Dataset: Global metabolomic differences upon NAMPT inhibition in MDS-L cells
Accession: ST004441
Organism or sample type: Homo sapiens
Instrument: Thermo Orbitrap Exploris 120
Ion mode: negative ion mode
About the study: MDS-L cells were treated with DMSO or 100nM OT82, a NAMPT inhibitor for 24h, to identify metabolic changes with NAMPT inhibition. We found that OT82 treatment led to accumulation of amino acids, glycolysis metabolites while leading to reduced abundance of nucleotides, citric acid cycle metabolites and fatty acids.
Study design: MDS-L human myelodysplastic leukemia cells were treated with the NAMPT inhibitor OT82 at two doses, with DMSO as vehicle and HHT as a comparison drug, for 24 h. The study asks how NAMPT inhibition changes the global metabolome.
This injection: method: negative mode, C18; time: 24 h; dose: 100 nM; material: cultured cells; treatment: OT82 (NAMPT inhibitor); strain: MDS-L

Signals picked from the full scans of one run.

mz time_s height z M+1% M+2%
316.984 53 6.8e4 - - -
474.941 53 6.6e4 - - -
600.913 53 6.1e4 - - -
366.919 53 4.8e4 - - -
698.947 53 4.5e4 - - -
518.910 53 3.2e4 - - -
314.969 53 3.0e5 - - -
344.958 53 2.6e5 - - -
384.951 53 1.2e5 - - -
382.956 53 9.5e4 - - -
196.983 53 9.4e4 - - -
426.935 53 8.9e4 - - -
330.943 53 8.0e4 - - -
114.980 53 7.7e4 - - -
532.926 53 5.9e4 - - -
452.938 53 5.3e4 - - -
492.907 53 4.7e4 - - -
442.935 53 3.8e4 - - -
564.931 53 3.7e4 - - -
428.932 53 3.4e4 - - -
386.943 53 2.0e5 - - -
268.942 53 1.7e5 - - -
304.940 53 1.7e5 - - -
434.949 53 1.5e5 - - -
298.932 53 1.5e5 - - -
352.945 53 1.4e5 - - -
436.964 53 1.3e5 - - -
354.961 53 1.1e5 - - -
402.917 53 7.9e4 - - -
454.930 53 7.2e4 - - -
388.940 53 5.9e4 - - -
502.936 53 5.7e4 - - -
572.918 53 5.4e4 - - -
130.944 53 4.2e4 - - -
94.030 53 3.9e4 - - -
127.051 53 3.8e4 - - -
422.919 53 3.4e4 - - -
470.904 53 3.2e4 - - -
152.978 53 3.1e4 - - -
490.915 53 2.6e4 - - -
